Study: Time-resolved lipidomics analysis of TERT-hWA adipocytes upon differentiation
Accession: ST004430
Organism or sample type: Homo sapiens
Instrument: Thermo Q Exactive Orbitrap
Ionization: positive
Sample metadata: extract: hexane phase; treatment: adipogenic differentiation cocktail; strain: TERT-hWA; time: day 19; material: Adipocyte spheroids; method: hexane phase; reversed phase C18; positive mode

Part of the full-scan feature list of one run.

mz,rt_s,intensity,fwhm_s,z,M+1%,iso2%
328.2846,334,2.3e4,22,-,-,-
481.2545,336,3.0e4,14,-,-,-
528.7709,336,3.0e4,41,-,-,-
464.3943,336,3.0e4,54,-,-,-
352.2483,336,2.6e4,24,-,-,-
420.3686,339,9.9e4,70,-,-,-
802.5523,339,3.6e4,19,-,-,-
460.7835,339,3.2e4,252,-,-,-
483.3773,339,3.2e4,41,-,-,-
358.2508,342,2.5e5,479,1,24,-
416.8129,342,5.9e4,290,-,-,-
592.4032,342,5.3e4,43,-,-,-
271.2270,342,3.4e4,255,-,-,-
274.1649,342,3.4e4,57,-,-,-
702.5365,342,3.2e4,62,-,-,-
404.8217,342,2.5e4,24,-,-,-
444.4047,344,2.9e5,11,-,-,-
430.3896,344,2.1e5,11,-,-,-
458.4205,344,1.9e5,11,-,-,-
301.2374,344,1.2e5,8,-,-,-
434.3242,344,9.7e4,11,-,-,-
358.8541,344,9.5e4,452,-,-,-
468.8154,344,6.4e4,584,-,-,-
370.1285,344,4.2e4,22,-,-,-
376.3423,344,3.9e4,54,-,-,-
372.3454,344,3.9e4,24,-,-,-
265.1798,344,3.5e4,41,-,-,-
482.8560,344,2.9e4,75,-,-,-
283.1754,344,2.8e4,78,-,-,-
284.2071,344,2.7e4,40,-,-,-
299.1468,344,2.5e4,35,-,-,-
556.1730,344,2.5e4,16,-,-,-
264.8526,344,2.5e4,54,-,-,-
550.3896,347,2.0e5,11,-,-,-
470.3635,347,1.3e5,16,-,-,-
425.3053,347,1.2e5,13,-,-,-
442.3312,347,1.0e5,11,-,-,-
294.2642,347,3.1e4,169,-,-,-
562.3662,350,2.8e5,57,1,37,-
546.3428,350,1.3e5,57,-,-,-
562.8186,350,4.6e4,340,-,-,-
298.3106,350,4.3e4,81,-,-,-
280.2483,350,2.6e4,24,-,-,-
400.8279,352,7.8e4,605,-,-,-
1131.6172,352,5.2e4,11,1,71,-
1110.6851,352,3.3e4,13,-,-,-
271.1154,352,3.2e4,145,-,-,-
406.7846,352,3.1e4,325,-,-,-
436.3673,352,3.0e4,11,-,-,-
506.2103,352,2.7e4,16,-,-,-
538.1454,355,2.8e5,19,1,54,28
583.2953,355,5.0e4,70,-,-,-
566.1768,355,4.9e4,14,-,-,-
568.3249,355,4.8e4,54,-,-,-
427.2825,355,4.3e4,46,-,-,-
1103.6227,355,4.2e4,11,-,-,-
508.8575,355,3.9e4,236,-,-,-
528.7709,355,3.1e4,16,-,-,-
478.1784,358,1.6e5,54,1,42,25
449.3241,358,8.1e4,22,-,-,-
405.3003,358,6.0e4,46,-,-,-
310.9131,358,3.1e4,78,-,-,-
295.9567,358,2.4e4,19,-,-,-
518.3763,360,9.7e4,54,-,-,-
955.5704,360,8.7e4,13,-,-,-
478.4103,360,6.4e4,57,-,-,-
740.7657,360,2.6e4,24,-,-,-
567.3216,363,1.4e5,62,-,-,-
560.4233,366,2.7e5,54,1,41,-
497.2587,366,2.6e5,38,1,31,-
519.3602,366,1.9e5,54,-,-,-
546.4077,366,1.5e5,54,1,33,-
490.3452,366,1.3e5,51,1,28,-
532.3921,366,1.2e5,54,1,34,-
522.3114,366,1.0e5,43,1,27,-
742.7620,366,2.9e4,46,-,-,-
269.1748,366,2.7e4,29,-,-,-
730.2454,369,2.1e5,11,1,64,46
967.5912,369,1.0e5,19,1,61,-
504.3994,369,3.0e4,29,-,-,-
338.7965,369,2.2e4,19,-,-,-
983.5654,371,2.8e5,19,1,53,25
962.6347,371,1.6e5,19,1,70,18
990.6670,371,8.0e4,19,1,62,-
831.5750,371,3.9e4,54,-,-,-
320.2070,371,2.4e4,59,-,-,-
476.3523,374,2.2e5,8,1,39,-
257.0998,374,2.9e4,29,-,-,-
458.2753,377,1.0e5,45,-,-,-
364.3575,379,7.2e4,24,-,-,-
578.4210,379,6.0e4,13,1,56,-
482.3246,379,3.9e4,35,-,-,-
256.8506,379,2.6e4,19,-,-,-
324.2747,379,2.3e4,29,-,-,-
661.4657,382,8.3e4,24,1,38,-
684.5401,382,4.6e4,13,-,-,-
334.2227,382,3.3e4,275,-,-,-
656.5099,385,7.5e4,16,-,-,-
368.4253,387,2.2e5,86,1,28,-
360.8507,387,3.5e4,116,-,-,-
596.5103,387,2.9e4,19,-,-,-
280.0970,387,2.8e4,56,-,-,-
470.3636,390,2.9e5,13,1,32,-
590.4336,390,2.4e5,8,-,-,-
425.3054,390,2.2e5,13,-,-,-
541.2849,390,2.2e5,8,-,-,-
576.4182,390,2.1e5,11,-,-,-
376.0603,390,7.5e4,716,-,-,-
346.2226,390,3.7e4,288,-,-,-
304.2121,390,3.2e4,100,-,-,-
472.3189,393,2.7e5,11,1,35,-
495.3951,393,1.0e5,11,-,-,-
377.3027,393,4.0e4,32,-,-,-
476.3737,393,4.0e4,21,-,-,-
399.3474,393,3.6e4,43,-,-,-
407.3339,393,3.1e4,53,-,-,-
283.1905,393,2.9e4,45,-,-,-
365.3458,393,2.4e4,21,-,-,-
285.2426,393,2.2e4,19,-,-,-
326.3419,395,1.5e5,59,-,-,-
431.3162,395,3.6e4,16,-,-,-
552.4836,395,3.6e4,37,-,-,-
453.2992,395,3.1e4,19,-,-,-
373.0696,395,3.1e4,83,-,-,-
262.8881,395,2.7e4,30,-,-,-
284.2222,395,2.6e4,35,-,-,-
385.2349,395,2.3e4,43,-,-,-
418.8103,395,2.1e4,21,-,-,-
467.4001,398,6.3e4,11,-,-,-
484.8011,398,3.2e4,236,-,-,-
294.2277,398,2.8e4,40,-,-,-
399.1782,398,2.4e4,27,-,-,-
404.3315,401,1.4e5,11,1,39,-
596.2238,401,7.6e4,8,-,-,-
324.2748,401,2.6e4,43,-,-,-
508.4576,403,4.9e4,48,-,-,-
319.2846,403,2.1e4,24,-,-,-
494.3536,406,3.5e4,27,-,-,-
286.2016,406,3.3e4,280,-,-,-
421.8892,406,2.8e4,22,-,-,-
268.1546,406,2.2e4,22,-,-,-
572.4529,409,8.1e4,16,-,-,-
577.4080,409,8.1e4,16,-,-,-
600.4865,409,5.5e4,13,-,-,-
327.3453,409,3.6e4,48,-,-,-
371.3998,409,2.9e4,32,-,-,-
439.8719,409,2.5e4,30,-,-,-
278.2693,409,2.2e4,14,-,-,-
528.7711,411,2.7e4,40,-,-,-
488.3952,414,1.4e5,37,1,32,-
516.4266,414,1.4e5,35,1,38,-
493.3505,414,1.0e5,35,-,-,-
464.4313,414,7.3e4,24,-,-,-
509.3251,414,4.6e4,30,-,-,-
477.3554,414,3.8e4,16,-,-,-
352.2483,414,2.7e4,86,-,-,-
630.8055,414,2.7e4,61,-,-,-
445.3316,417,1.1e5,32,1,28,-
467.3138,417,9.9e4,29,-,-,-
426.8420,417,6.9e4,608,-,-,-
258.2067,417,3.4e4,285,-,-,-
392.7958,417,3.2e4,83,-,-,-
346.0096,417,2.6e4,45,-,-,-
436.8710,419,7.4e4,530,-,-,-
490.3894,422,1.5e5,29,1,28,-
640.1951,422,7.2e4,11,-,-,-
651.8668,422,3.5e4,53,-,-,-
483.2883,422,3.3e4,19,-,-,-
350.8222,422,3.2e4,86,-,-,-
804.2641,425,1.6e5,11,-,-,-
580.2284,425,1.0e5,29,1,51,36
806.2632,425,9.0e4,11,-,-,-
340.3576,425,6.3e4,56,-,-,-
1187.6805,425,5.8e4,11,-,-,-
391.3186,425,3.7e4,16,-,-,-
368.8718,425,3.5e4,371,-,-,-
468.3179,425,3.1e4,21,-,-,-
330.2639,425,2.8e4,40,-,-,-
436.8573,425,2.8e4,59,-,-,-
432.2808,425,2.7e4,32,-,-,-
274.1647,425,2.6e4,24,-,-,-
288.2536,425,2.6e4,78,-,-,-
687.4150,427,1.4e5,11,-,-,-
1138.7560,427,1.0e5,11,1,100,-
371.1013,427,3.9e4,32,-,-,-
422.2904,427,3.5e4,280,-,-,-
759.5025,427,3.4e4,19,-,-,-
640.8335,427,2.8e4,133,-,-,-
1159.6855,430,1.8e5,11,1,74,-
420.4052,430,8.0e4,37,-,-,-
1143.7123,430,5.4e4,13,1,75,-
346.8804,430,3.1e4,78,-,-,-
257.0996,430,2.6e4,16,-,-,-
283.9731,430,2.5e4,43,-,-,-
432.3266,433,2.1e5,11,-,-,-
901.6527,433,5.8e4,24,-,-,-
332.8401,433,4.9e4,651,-,-,-
534.4162,433,4.9e4,38,-,-,-
280.1752,433,3.0e4,107,-,-,-
371.8850,433,2.6e4,29,-,-,-
